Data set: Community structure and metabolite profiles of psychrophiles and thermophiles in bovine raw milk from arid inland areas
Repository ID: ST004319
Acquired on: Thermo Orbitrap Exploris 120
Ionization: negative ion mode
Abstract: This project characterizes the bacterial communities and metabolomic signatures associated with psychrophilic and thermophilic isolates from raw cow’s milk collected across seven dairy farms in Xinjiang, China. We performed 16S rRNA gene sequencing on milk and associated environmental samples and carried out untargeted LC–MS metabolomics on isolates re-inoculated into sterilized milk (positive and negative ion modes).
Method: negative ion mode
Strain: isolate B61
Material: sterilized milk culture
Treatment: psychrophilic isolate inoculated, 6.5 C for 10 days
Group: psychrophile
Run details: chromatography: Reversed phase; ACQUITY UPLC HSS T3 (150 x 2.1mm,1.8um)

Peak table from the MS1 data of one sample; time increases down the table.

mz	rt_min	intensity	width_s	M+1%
729.5463	5.92	2.1e4	2	-
349.0081	5.92	2.0e4	4	-
520.0678	5.93	1.5e5	60	-
661.3852	5.93	8.0e4	2	-
433.3174	5.93	5.7e4	7	-
244.9858	5.93	4.0e4	21	-
527.1148	5.93	3.1e4	6	-
515.0608	5.93	2.7e4	8	-
280.2367	5.93	2.2e4	4	-
129.0196	5.93	3.6e4	17	-
669.0865	5.93	2.7e4	9	-
743.5437	5.93	2.5e4	6	-
827.1647	5.93	2.2e4	2	-
377.2417	5.93	2.0e4	3	-
425.0537	5.94	1.1e5	2	30
297.0477	5.94	9.5e4	3	-
238.9131	5.94	9.4e4	71	-
452.0727	5.94	8.4e4	2	32
389.0771	5.94	6.2e4	3	-
576.1134	5.94	4.2e4	7	-
955.1879	5.94	3.4e4	8	-
300.9994	5.94	2.3e4	4	-
653.3030	5.94	1.3e5	2	38
471.3488	5.94	6.1e4	2	-
705.4110	5.94	4.6e4	2	-
161.9359	5.94	2.9e4	15	-
117.0196	5.94	2.6e4	7	-
553.1441	5.95	1.8e5	3	22
341.1795	5.95	1.4e5	3	20
599.3214	5.95	9.5e4	3	-
570.1348	5.95	6.2e4	3	-
309.0773	5.95	5.0e4	2	-
436.9323	5.95	4.5e4	2	-
367.2308	5.95	3.0e4	10	-
293.2129	5.95	2.5e4	3	-
324.2130	5.95	2.3e4	1	-
556.1669	5.95	1.8e5	2	-
386.1645	5.95	1.3e5	3	34
720.1251	5.95	1.0e5	3	-
322.2158	5.95	8.5e4	3	-
